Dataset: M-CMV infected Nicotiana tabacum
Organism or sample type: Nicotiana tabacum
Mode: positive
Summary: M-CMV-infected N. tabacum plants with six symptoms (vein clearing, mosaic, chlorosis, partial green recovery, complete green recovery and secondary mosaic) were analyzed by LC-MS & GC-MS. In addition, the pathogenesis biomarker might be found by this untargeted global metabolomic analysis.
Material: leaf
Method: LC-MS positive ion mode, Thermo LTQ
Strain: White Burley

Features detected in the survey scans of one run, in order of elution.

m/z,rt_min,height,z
881.8,5.57,1.9e4,-
584.5,5.57,1.8e4,-
664.4,5.57,1.3e4,-
974.7,5.57,1.0e4,-
417.4,5.57,9.8e3,-
374.5,5.57,9.8e3,-
697.0,5.57,8.9e3,-
958.2,5.57,3.2e4,1
631.7,5.57,3.2e4,-
811.5,5.57,1.9e4,-
922.9,5.57,1.2e4,-
892.5,5.57,1.2e4,-
335.5,5.57,9.3e3,-
390.5,5.57,8.4e3,-
716.6,5.58,4.6e4,-
715.9,5.58,2.5e4,-
839.7,5.58,2.1e4,-
925.9,5.58,1.6e4,-
924.8,5.58,1.4e4,-
795.9,5.58,1.4e4,-
918.9,5.58,1.4e4,-
420.5,5.58,1.0e4,-
855.3,5.58,9.3e3,-
225.2,5.58,8.9e3,-
920.8,5.58,8.2e3,-
719.8,5.59,2.3e4,1
901.8,5.59,2.2e4,-
788.8,5.59,1.5e4,-
967.0,5.59,1.3e4,-
684.5,5.59,1.1e4,-
738.1,5.59,1.1e4,-
916.7,5.59,1.0e4,-
988.7,5.59,9.8e3,-
985.0,5.59,8.5e3,-
978.6,5.59,8.2e3,-
843.7,5.59,3.4e4,1
625.8,5.59,2.0e4,-
738.8,5.59,2.0e4,1
879.8,5.59,1.7e4,-
858.9,5.59,8.4e3,-
329.4,5.60,4.1e4,-
493.7,5.60,2.4e4,-
495.9,5.60,1.1e4,-
941.9,5.60,9.4e3,-
195.1,5.60,8.3e3,-
337.4,5.61,4.1e4,-
705.8,5.61,2.6e4,-
789.9,5.61,1.9e4,1
913.8,5.61,1.5e4,1
985.6,5.61,1.4e4,-
725.8,5.61,1.3e4,-
827.9,5.61,1.2e4,-
975.4,5.61,1.2e4,1
426.5,5.61,1.0e4,-
988.2,5.61,9.8e3,-
953.6,5.61,9.5e3,-
852.8,5.61,9.0e3,-
544.7,5.61,8.3e3,-
842.8,5.61,8.3e3,-
760.3,5.62,3.2e4,1
820.9,5.62,3.2e4,1
882.5,5.62,2.2e4,-
861.8,5.62,2.2e4,-
313.3,5.62,2.1e4,-
630.1,5.62,2.0e4,-
932.1,5.62,1.8e4,-
810.1,5.62,1.5e4,-
860.4,5.62,1.5e4,-
986.6,5.62,1.5e4,-
835.6,5.62,1.4e4,-
512.6,5.62,1.4e4,-
468.5,5.62,1.3e4,-
851.0,5.62,1.2e4,1
430.8,5.62,1.2e4,-
369.0,5.62,1.2e4,-
729.7,5.62,1.2e4,1
314.5,5.62,1.1e4,-
859.7,5.62,1.1e4,-
343.5,5.62,1.1e4,-
713.4,5.62,1.0e4,-
878.7,5.62,9.4e3,-
943.7,5.62,8.8e3,1
917.1,5.62,8.6e3,-
865.7,5.62,4.4e4,1
518.6,5.62,3.4e4,-
291.2,5.62,3.0e4,-
782.3,5.62,2.5e4,-
863.9,5.62,2.5e4,-
351.4,5.62,2.1e4,-
371.3,5.62,1.7e4,-
896.7,5.62,1.7e4,-
923.8,5.62,1.6e4,-
834.0,5.62,1.3e4,-
193.1,5.62,1.1e4,-
850.4,5.62,1.1e4,-
857.8,5.62,1.0e4,-
807.9,5.62,9.4e3,-
780.2,5.62,9.4e3,-
729.1,5.62,9.2e3,-
473.6,5.62,8.7e3,-
